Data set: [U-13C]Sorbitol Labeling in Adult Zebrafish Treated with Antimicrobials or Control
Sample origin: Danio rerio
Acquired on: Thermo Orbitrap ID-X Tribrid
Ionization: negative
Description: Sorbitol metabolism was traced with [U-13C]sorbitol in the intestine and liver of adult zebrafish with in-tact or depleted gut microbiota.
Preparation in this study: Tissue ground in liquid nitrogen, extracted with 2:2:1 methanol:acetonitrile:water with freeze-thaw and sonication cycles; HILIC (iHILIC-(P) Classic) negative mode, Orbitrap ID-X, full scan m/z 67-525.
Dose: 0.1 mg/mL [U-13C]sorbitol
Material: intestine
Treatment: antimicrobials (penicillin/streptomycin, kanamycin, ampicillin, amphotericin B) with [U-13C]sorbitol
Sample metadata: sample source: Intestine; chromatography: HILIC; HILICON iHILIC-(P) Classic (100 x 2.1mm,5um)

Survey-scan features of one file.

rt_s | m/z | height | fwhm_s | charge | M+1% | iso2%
89 | 318.138 | 6.4e4 | 7 | - | - | -
89 | 332.117 | 5.1e4 | 4 | - | - | -
90 | 515.268 | 8.5e4 | 4 | - | - | -
90 | 129.092 | 6.1e4 | 3 | - | - | -
90 | 397.187 | 5.7e4 | 5 | - | - | -
90 | 262.075 | 5.5e4 | 2 | - | - | -
90 | 364.180 | 1.1e5 | 3 | - | - | -
90 | 133.076 | 1.1e5 | 3 | - | - | -
90 | 524.299 | 1.0e5 | 2 | - | - | -
90 | 466.293 | 8.9e4 | 2 | - | - | -
90 | 478.293 | 8.2e4 | 3 | - | - | -
90 | 289.101 | 8.2e4 | 4 | - | - | -
90 | 157.087 | 6.7e4 | 5 | - | - | -
90 | 436.283 | 6.5e4 | 3 | - | - | -
90 | 202.079 | 2.2e4 | 67 | - | - | -
90 | 290.107 | 1.0e5 | 4 | - | - | -
90 | 132.951 | 9.3e4 | 2 | - | - | -
90 | 133.077 | 8.3e4 | 4 | - | - | -
90 | 530.908 | 4.4e4 | 4 | - | - | -
90 | 143.071 | 3.6e4 | 5 | - | - | -
91 | 524.300 | 6.3e4 | 2 | - | - | -
92 | 201.025 | 2.7e4 | 9 | - | - | -
92 | 192.066 | 1.3e4 | 4 | - | - | -
92 | 185.118 | 1.2e4 | 2 | - | - | -
92 | 225.005 | 1.8e4 | 14 | - | - | -
93 | 303.233 | 1.9e4 | 4 | - | - | -
93 | 101.061 | 1.3e4 | 6 | - | - | -
93 | 201.113 | 1.4e4 | 3 | - | - | -
93 | 304.122 | 7.7e3 | 3 | - | - | -
94 | 259.064 | 9.6e3 | 3 | - | - | -
94 | 173.425 | 1.7e4 | 3 | - | - | -
94 | 116.035 | 5.4e3 | 7 | - | - | -
94 | 217.003 | 8.5e4 | 10 | 1 | 6 | -
94 | 229.054 | 9.6e3 | 3 | - | - | -
94 | 75.009 | 8.4e3 | 7 | - | - | -
94 | 197.082 | 4.5e3 | 4 | - | - | -
94 | 87.045 | 3.5e3 | 3 | - | - | -
95 | 96.970 | 1.6e4 | 3 | - | - | -
95 | 297.076 | 1.3e4 | 5 | - | - | -
95 | 112.999 | 1.2e4 | 6 | - | - | -
95 | 169.098 | 8.7e3 | 4 | - | - | -
95 | 199.097 | 8.0e3 | 9 | - | - | -
95 | 531.688 | 7.7e3 | 2 | - | - | -
95 | 376.180 | 5.5e3 | 6 | - | - | -
95 | 342.138 | 3.9e3 | 2 | - | - | -
95 | 125.899 | 4.1e3 | 2 | - | - | -
95 | 222.080 | 4.1e3 | 3 | - | - | -
96 | 174.956 | 2.5e4 | 7 | - | - | -
96 | 199.061 | 8.7e3 | 12 | - | - | -
96 | 221.067 | 5.1e3 | 4 | - | - | -
96 | 533.330 | 4.2e3 | 3 | - | - | -
96 | 215.092 | 4.2e3 | 6 | - | - | -
96 | 231.135 | 4.0e3 | 5 | - | - | -
96 | 132.868 | 8.1e3 | 3 | - | - | -
96 | 134.061 | 6.7e3 | 12 | - | - | -
96 | 177.092 | 4.7e3 | 5 | - | - | -
96 | 158.082 | 4.0e3 | 6 | - | - | -
96 | 151.043 | 4.0e3 | 8 | - | - | -
97 | 347.136 | 4.4e3 | 6 | - | - | -
97 | 553.282 | 5.0e3 | 15 | - | - | -
97 | 255.124 | 3.8e3 | 11 | - | - | -
97 | 187.061 | 3.4e3 | 8 | - | - | -
98 | 227.092 | 8.9e3 | 16 | - | - | -
98 | 141.020 | 1.1e4 | 10 | - | - | -
98 | 111.020 | 6.5e3 | 6 | - | - | -
98 | 113.024 | 4.4e3 | 6 | - | - | -
98 | 142.051 | 6.6e3 | 7 | - | - | -
98 | 75.009 | 6.2e3 | 6 | - | - | -
98 | 517.301 | 6.1e3 | 8 | 1 | 46 | -
98 | 156.998 | 5.7e3 | 6 | - | - | -
98 | 129.019 | 3.6e3 | 8 | - | - | -
98 | 302.220 | 3.2e3 | 9 | - | - | -
99 | 123.902 | 1.8e4 | 9 | - | - | -
99 | 101.024 | 1.2e4 | 15 | - | - | -
99 | 188.101 | 6.1e3 | 12 | - | - | -
99 | 531.239 | 5.8e3 | 3 | - | - | -
99 | 217.976 | 4.9e3 | 8 | - | - | -
99 | 121.031 | 4.7e3 | 7 | - | - | -
99 | 92.050 | 4.6e3 | 11 | - | - | -
99 | 239.119 | 4.5e3 | 3 | - | - | -
99 | 137.036 | 3.6e3 | 4 | - | - | -
99 | 272.096 | 3.5e3 | 5 | - | - | -
99 | 105.038 | 3.4e3 | 9 | - | - | -
99 | 136.040 | 6.4e3 | 14 | - | - | -
99 | 134.865 | 4.3e3 | 5 | - | - | -
99 | 203.129 | 3.5e3 | 4 | - | - | -
100 | 145.050 | 6.7e3 | 3 | - | - | -
100 | 147.066 | 5.2e3 | 13 | - | - | -
100 | 163.040 | 5.1e3 | 9 | - | - | -
100 | 535.311 | 4.6e3 | 6 | - | - | -
100 | 189.076 | 4.1e3 | 13 | - | - | -
101 | 531.311 | 8.6e4 | 3 | - | - | -
101 | 125.900 | 4.8e3 | 11 | - | - | -
101 | 134.047 | 3.3e3 | 3 | - | - | -
101 | 416.022 | 3.3e3 | 7 | - | - | -
101 | 386.164 | 3.3e3 | 4 | - | - | -
101 | 89.024 | 8.9e4 | 18 | - | - | -
101 | 147.030 | 7.0e3 | 9 | - | - | -
101 | 87.045 | 3.5e3 | 4 | - | - | -
101 | 269.248 | 3.5e3 | 12 | - | - | -
101 | 174.992 | 3.4e3 | 11 | - | - | -
101 | 407.280 | 3.2e3 | 3 | - | - | -
102 | 236.105 | 4.0e3 | 7 | - | - | -
102 | 115.077 | 4.0e3 | 3 | - | - | -
102 | 171.066 | 1.1e4 | 16 | - | - | -
102 | 194.045 | 9.2e3 | 16 | - | - | -
102 | 161.082 | 5.5e3 | 13 | - | - | -
102 | 145.050 | 5.3e3 | 11 | - | - | -
103 | 187.097 | 5.6e4 | 17 | - | - | -
103 | 127.015 | 8.6e3 | 14 | - | - | -
103 | 138.019 | 4.0e3 | 6 | - | - | -
104 | 182.046 | 2.5e4 | 13 | - | - | -
104 | 127.001 | 3.9e3 | 8 | - | - | -
104 | 101.061 | 3.6e3 | 4 | - | - | -
104 | 131.071 | 1.5e4 | 18 | - | - | -
104 | 68.996 | 6.0e3 | 7 | - | - | -
104 | 144.045 | 2.1e4 | 16 | - | - | -
104 | 115.040 | 4.2e3 | 5 | - | - | -
105 | 159.066 | 1.3e4 | 14 | - | - | -
106 | 116.072 | 7.8e3 | 5 | - | - | -
106 | 158.054 | 4.5e3 | 3 | - | - | -
106 | 156.998 | 3.3e3 | 4 | - | - | -
107 | 137.024 | 6.2e3 | 11 | - | - | -
107 | 114.936 | 3.4e3 | 4 | - | - | -
108 | 213.076 | 3.5e3 | 9 | - | - | -
108 | 185.009 | 3.2e3 | 12 | - | - | -
109 | 121.031 | 3.3e3 | 2 | - | - | -
109 | 99.009 | 3.3e3 | 11 | - | - | -
109 | 441.224 | 3.6e3 | 4 | - | - | -
110 | 191.107 | 4.1e3 | 2 | - | - | -
110 | 213.185 | 4.7e3 | 2 | - | - | -
110 | 418.325 | 4.2e3 | 5 | - | - | -
111 | 498.307 | 6.0e3 | 3 | - | - | -
111 | 429.140 | 3.6e3 | 10 | - | - | -
111 | 179.046 | 3.4e3 | 5 | - | - | -
111 | 864.576 | 1.7e4 | 23 | 1 | 53 | -
111 | 173.423 | 1.6e4 | 4 | - | - | -
111 | 329.249 | 1.0e4 | 9 | - | - | -
111 | 816.576 | 9.8e3 | 13 | - | - | -
111 | 303.233 | 9.6e3 | 5 | - | - | -
111 | 124.040 | 8.2e3 | 2 | - | - | -
111 | 533.329 | 6.8e3 | 5 | - | - | -
111 | 464.314 | 5.5e3 | 6 | - | - | -
111 | 838.561 | 5.0e3 | 5 | - | - | -
112 | 531.281 | 9.6e4 | 3 | 1 | 47 | -
112 | 554.346 | 4.2e4 | 6 | 1 | 27 | -
112 | 364.180 | 1.7e4 | 3 | - | - | -
112 | 229.054 | 1.2e4 | 2 | - | - | -
112 | 75.009 | 1.0e4 | 2 | - | - | -
112 | 350.098 | 9.2e3 | 2 | - | - | -
112 | 536.304 | 7.8e3 | 1 | - | - | -
112 | 68.996 | 7.6e3 | 6 | - | - | -
112 | 329.152 | 6.8e3 | 7 | - | - | -
112 | 114.056 | 6.7e3 | 2 | - | - | -
112 | 98.025 | 5.6e3 | 6 | - | - | -
112 | 391.020 | 4.5e3 | 2 | - | - | -
112 | 331.151 | 4.4e3 | 3 | - | - | -
112 | 163.076 | 4.3e3 | 3 | - | - | -
112 | 297.171 | 4.2e3 | 4 | - | - | -
112 | 105.038 | 4.1e3 | 4 | - | - | -
112 | 389.183 | 4.0e3 | 3 | - | - | -
112 | 126.031 | 4.0e3 | 3 | - | - | -
112 | 380.175 | 3.9e3 | 5 | - | - | -
112 | 404.174 | 3.9e3 | 2 | - | - | -
112 | 480.309 | 1.2e5 | 23 | 1 | 24 | 7
112 | 396.087 | 4.2e4 | 7 | 1 | 22 | -
112 | 531.263 | 3.6e4 | 4 | - | - | -
112 | 515.268 | 1.6e4 | 3 | - | - | -
112 | 524.300 | 1.0e4 | 6 | - | - | -
112 | 436.283 | 9.4e3 | 9 | - | - | -
112 | 517.300 | 8.4e3 | 5 | - | - | -
112 | 582.378 | 8.0e3 | 5 | - | - | -
112 | 580.363 | 7.6e3 | 6 | - | - | -
112 | 531.819 | 5.7e3 | 5 | - | - | -
112 | 334.133 | 5.3e3 | 3 | - | - | -
112 | 413.290 | 3.8e3 | 8 | - | - | -
112 | 342.138 | 3.4e3 | 3 | - | - | -
112 | 533.334 | 3.3e3 | 4 | - | - | -
112 | 330.204 | 3.3e3 | 4 | - | - | -
112 | 452.278 | 7.8e4 | 22 | 1 | 27 | 5
112 | 478.293 | 1.6e4 | 4 | - | - | -
112 | 466.293 | 1.0e4 | 3 | 1 | 49 | -
112 | 499.273 | 1.0e4 | 3 | - | - | -
112 | 476.278 | 1.0e4 | 4 | - | - | -
112 | 531.686 | 5.6e3 | 2 | - | - | -
112 | 352.213 | 5.2e3 | 5 | - | - | -
112 | 113.036 | 4.2e3 | 3 | - | - | -
112 | 243.171 | 3.2e3 | 5 | - | - | -
113 | 356.171 | 4.0e4 | 12 | - | - | -
113 | 241.217 | 6.7e3 | 6 | - | - | -
113 | 524.277 | 6.4e3 | 3 | - | - | -
113 | 817.579 | 6.3e3 | 7 | - | - | -
113 | 177.092 | 6.7e3 | 4 | - | - | -
114 | 158.939 | 4.9e3 | 9 | - | - | -
114 | 185.154 | 4.7e3 | 7 | - | - | -
114 | 105.989 | 4.6e3 | 5 | - | - | -
115 | 134.894 | 9.0e3 | 13 | - | - | -
115 | 357.175 | 7.3e3 | 9 | - | - | -
115 | 531.075 | 5.2e3 | 4 | - | - | -
115 | 418.326 | 4.7e3 | 3 | - | - | -
115 | 297.076 | 1.4e4 | 7 | - | - | -
115 | 616.277 | 5.2e3 | 2 | - | - | -
115 | 369.069 | 6.1e3 | 2 | - | - | -
116 | 612.333 | 1.2e4 | 3 | - | - | -
116 | 258.000 | 9.3e3 | 6 | - | - | -
116 | 157.050 | 1.2e5 | 6 | - | - | -
116 | 175.061 | 1.9e4 | 7 | - | - | -
116 | 146.025 | 1.7e4 | 4 | - | - | -
116 | 159.066 | 1.5e4 | 3 | - | - | -
116 | 121.031 | 1.4e4 | 2 | - | - | -
116 | 384.185 | 1.2e4 | 21 | - | - | -
116 | 530.858 | 1.0e4 | 5 | - | - | -
116 | 199.097 | 9.9e3 | 3 | - | - | -
116 | 295.191 | 7.3e3 | 3 | - | - | -
116 | 189.113 | 7.2e3 | 4 | - | - | -
116 | 135.030 | 6.6e3 | 5 | - | - | -
117 | 78.959 | 5.5e4 | 12 | - | - | -
117 | 94.980 | 3.1e4 | 7 | - | - | -
117 | 251.013 | 1.9e4 | 8 | - | - | -
117 | 180.033 | 1.8e4 | 11 | - | - | -
117 | 87.003 | 1.5e4 | 4 | - | - | -
117 | 159.102 | 1.5e4 | 3 | - | - | -
117 | 113.061 | 1.4e4 | 6 | - | - | -
117 | 116.072 | 1.2e4 | 3 | - | - | -
117 | 517.300 | 1.1e4 | 5 | - | - | -
117 | 378.159 | 9.0e3 | 4 | - | - | -
117 | 99.007 | 8.7e3 | 2 | - | - | -
117 | 530.909 | 9.3e3 | 3 | - | - | -
117 | 135.945 | 9.1e3 | 4 | - | - | -
117 | 404.175 | 6.6e3 | 4 | - | - | -
118 | 272.096 | 1.0e4 | 3 | - | - | -
118 | 105.019 | 7.9e3 | 5 | - | - | -
118 | 274.111 | 2.4e4 | 3 | - | - | -
118 | 142.020 | 1.9e4 | 5 | - | - | -
118 | 517.301 | 1.5e4 | 7 | - | - | -
118 | 145.050 | 1.2e4 | 5 | - | - | -
118 | 252.055 | 1.2e4 | 3 | - | - | -
118 | 114.934 | 9.9e3 | 4 | - | - | -
118 | 121.031 | 2.4e4 | 2 | - | - | -
118 | 536.302 | 1.3e4 | 5 | - | - | -
118 | 363.168 | 1.1e4 | 7 | - | - | -
118 | 227.201 | 1.1e4 | 11 | - | - | -
119 | 96.969 | 8.4e4 | 9 | - | - | -
119 | 514.295 | 3.6e4 | 5 | - | - | -
119 | 514.307 | 3.1e4 | 5 | - | - | -
119 | 614.306 | 2.0e4 | 4 | - | - | -
119 | 185.082 | 2.0e4 | 11 | - | - | -
119 | 131.035 | 1.9e4 | 3 | - | - | -
119 | 498.310 | 1.8e4 | 4 | - | - | -
119 | 266.588 | 1.5e4 | 5 | - | - | -
119 | 137.024 | 7.3e3 | 9 | - | - | -
119 | 143.035 | 3.9e4 | 6 | - | - | -
119 | 156.001 | 2.6e4 | 10 | - | - | -
119 | 496.273 | 2.3e4 | 5 | - | - | -
119 | 117.019 | 1.0e4 | 7 | - | - | -
119 | 169.098 | 8.5e3 | 5 | - | - | -
120 | 531.337 | 1.1e5 | 13 | 1 | 36 | -
120 | 234.080 | 1.0e5 | 22 | 1 | 11 | -
120 | 100.933 | 2.9e4 | 3 | - | - | -
120 | 289.101 | 2.8e4 | 8 | - | - | -
120 | 259.064 | 1.8e4 | 5 | - | - | -
120 | 530.782 | 1.5e4 | 8 | - | - | -
120 | 129.092 | 1.3e4 | 8 | - | - | -
120 | 115.040 | 1.3e4 | 10 | - | - | -
120 | 278.107 | 1.0e4 | 5 | - | - | -
120 | 130.059 | 8.0e3 | 3 | - | - | -
120 | 217.003 | 6.4e4 | 21 | - | - | -
120 | 173.423 | 4.9e4 | 7 | - | - | -
120 | 192.066 | 9.4e3 | 6 | - | - | -
120 | 153.473 | 2.1e4 | 7 | - | - | -
120 | 409.236 | 1.6e4 | 15 | - | - | -
120 | 208.061 | 1.5e4 | 4 | - | - | -
120 | 329.249 | 1.3e4 | 5 | - | - | -
120 | 306.138 | 1.1e4 | 5 | - | - | -
120 | 250.075 | 1.0e4 | 4 | - | - | -
121 | 532.334 | 6.0e4 | 11 | - | - | -
121 | 512.268 | 2.3e4 | 14 | - | - | -
121 | 326.188 | 1.8e4 | 9 | - | - | -
121 | 473.257 | 1.5e4 | 21 | - | - | -
121 | 291.110 | 1.1e4 | 4 | - | - | -
121 | 133.326 | 9.1e3 | 9 | - | - | -
121 | 349.106 | 4.8e4 | 18 | - | - | -
121 | 531.357 | 4.0e4 | 9 | - | - | -
121 | 478.293 | 1.6e4 | 5 | - | - | -
121 | 437.268 | 1.5e4 | 5 | - | - | -
121 | 279.995 | 1.2e4 | 5 | - | - | -
121 | 347.136 | 9.0e3 | 6 | - | - | -
121 | 99.020 | 7.8e3 | 5 | - | - | -
121 | 308.154 | 7.7e3 | 5 | - | - | -
122 | 531.263 | 8.9e4 | 9 | - | - | -
122 | 207.059 | 8.8e4 | 20 | - | - | -
122 | 248.973 | 5.0e4 | 19 | - | - | -
122 | 132.951 | 3.5e4 | 16 | - | - | -
122 | 133.076 | 3.2e4 | 19 | - | - | -
122 | 531.237 | 2.8e4 | 4 | - | - | -
122 | 543.301 | 2.4e4 | 6 | - | - | -
122 | 246.080 | 1.7e4 | 8 | - | - | -
122 | 101.024 | 1.4e4 | 12 | - | - | -
122 | 362.128 | 1.3e4 | 6 | - | - | -
122 | 244.045 | 1.2e4 | 11 | - | - | -
122 | 376.180 | 1.2e4 | 8 | - | - | -
122 | 298.111 | 1.1e4 | 5 | - | - | -
122 | 117.056 | 1.1e4 | 7 | - | - | -
122 | 228.033 | 5.2e4 | 21 | - | - | -
122 | 613.303 | 5.2e4 | 22 | - | - | -
122 | 304.112 | 3.6e4 | 21 | - | - | -
122 | 133.077 | 3.3e4 | 18 | - | - | -
122 | 73.029 | 3.3e4 | 6 | - | - | -
122 | 524.300 | 2.9e4 | 7 | - | - | -
122 | 243.010 | 2.2e4 | 4 | - | - | -
122 | 316.122 | 2.2e4 | 11 | - | - | -
122 | 397.187 | 2.1e4 | 7 | - | - | -
122 | 531.078 | 2.0e4 | 13 | - | - | -
122 | 145.050 | 1.9e4 | 7 | - | - | -
122 | 88.040 | 1.2e4 | 7 | - | - | -
122 | 103.040 | 2.9e4 | 7 | - | - | -
122 | 549.301 | 1.9e4 | 10 | - | - | -
122 | 531.819 | 1.4e4 | 14 | - | - | -
122 | 381.192 | 1.2e4 | 9 | - | - | -
122 | 296.096 | 9.3e3 | 5 | - | - | -
122 | 163.040 | 8.8e3 | 5 | - | - | -
122 | 112.999 | 8.7e3 | 3 | - | - | -
122 | 128.572 | 8.6e3 | 9 | - | - | -
123 | 112.051 | 2.9e4 | 12 | - | - | -
123 | 171.139 | 2.5e4 | 4 | - | - | -
123 | 384.149 | 1.4e4 | 11 | - | - | -
123 | 116.072 | 1.3e4 | 6 | - | - | -
123 | 260.060 | 1.3e4 | 8 | - | - | -
123 | 100.946 | 1.1e4 | 8 | - | - | -
123 | 396.185 | 1.1e4 | 4 | - | - | -
123 | 95.951 | 9.8e3 | 7 | - | - | -
123 | 115.076 | 2.1e4 | 12 | - | - | -
123 | 530.912 | 2.0e4 | 17 | - | - | -
123 | 88.004 | 1.6e4 | 21 | - | - | -
123 | 530.856 | 1.3e4 | 4 | - | - | -
124 | 531.344 | 7.7e4 | 8 | - | - | -
124 | 179.054 | 1.8e4 | 8 | - | - | -
124 | 280.086 | 1.4e4 | 10 | - | - | -
124 | 516.280 | 1.1e5 | 20 | - | - | -
124 | 532.280 | 1.1e5 | 9 | - | - | -
124 | 548.298 | 7.8e4 | 16 | - | - | -
124 | 518.288 | 4.9e4 | 14 | - | - | -
124 | 246.052 | 2.4e4 | 3 | - | - | -
124 | 370.169 | 2.2e4 | 9 | - | - | -
124 | 180.030 | 2.1e4 | 4 | - | - | -
124 | 199.170 | 1.5e4 | 4 | - | - | -
125 | 173.424 | 5.7e4 | 9 | - | - | -
125 | 256.236 | 3.2e4 | 14 | - | - | -
125 | 156.991 | 2.6e4 | 14 | - | - | -
125 | 130.944 | 2.2e4 | 2 | - | - | -
125 | 531.372 | 2.0e4 | 3 | - | - | -
125 | 531.395 | 1.6e4 | 5 | - | - | -
125 | 308.117 | 1.6e4 | 14 | - | - | -
125 | 517.301 | 1.5e4 | 6 | - | - | -
125 | 193.052 | 1.4e4 | 11 | - | - | -
125 | 145.087 | 1.3e4 | 5 | - | - | -
125 | 96.959 | 1.0e4 | 12 | - | - | -
125 | 128.572 | 9.9e3 | 16 | - | - | -
125 | 531.364 | 3.7e4 | 4 | - | - | -
125 | 524.300 | 2.0e4 | 8 | - | - | -
125 | 312.172 | 1.9e4 | 13 | - | - | -
125 | 208.065 | 1.6e4 | 6 | - | - | -
125 | 258.044 | 1.2e4 | 12 | - | - | -
125 | 132.923 | 1.1e4 | 5 | - | - | -
125 | 531.350 | 7.0e4 | 6 | - | - | -
125 | 531.243 | 4.2e4 | 7 | - | - | -
125 | 532.340 | 3.3e4 | 2 | - | - | -
125 | 156.998 | 1.7e4 | 21 | - | - | -
125 | 171.066 | 1.7e4 | 11 | - | - | -
126 | 297.153 | 4.7e4 | 16 | - | - | -
126 | 98.949 | 4.1e4 | 5 | - | - | -
126 | 305.107 | 1.8e4 | 9 | - | - | -
126 | 83.025 | 1.7e4 | 12 | - | - | -
126 | 222.080 | 7.5e3 | 2 | - | - | -
126 | 129.056 | 6.3e4 | 21 | - | - | -
126 | 243.052 | 3.5e4 | 13 | - | - | -
126 | 532.271 | 3.2e4 | 3 | - | - | -
126 | 118.993 | 2.3e4 | 2 | - | - | -
126 | 346.169 | 2.1e4 | 15 | - | - | -
126 | 254.049 | 2.0e4 | 6 | - | - | -
126 | 400.143 | 1.2e4 | 6 | - | - | -
126 | 189.113 | 9.1e3 | 2 | - | - | -
126 | 280.236 | 8.4e3 | 3 | - | - | -
127 | 350.098 | 1.7e4 | 15 | - | - | -
127 | 105.970 | 1.5e4 | 13 | - | - | -
127 | 117.019 | 1.2e4 | 12 | - | - | -
127 | 549.288 | 1.2e4 | 5 | - | - | -
127 | 531.400 | 1.0e4 | 2 | - | - | -
127 | 112.999 | 1.0e4 | 9 | - | - | -
127 | 531.209 | 2.0e4 | 3 | - | - | -
127 | 386.164 | 1.9e4 | 16 | - | - | -
127 | 476.278 | 1.3e4 | 7 | - | - | -
127 | 308.153 | 1.1e4 | 4 | - | - | -
127 | 437.267 | 1.1e4 | 4 | - | - | -
127 | 96.960 | 1.1e4 | 5 | - | - | -
127 | 161.045 | 8.8e3 | 2 | - | - | -
127 | 790.538 | 2.9e4 | 10 | 1 | 48 | -
127 | 536.305 | 2.3e4 | 4 | - | - | -
127 | 211.061 | 1.9e4 | 6 | - | - | -
127 | 478.293 | 1.5e4 | 8 | - | - | -
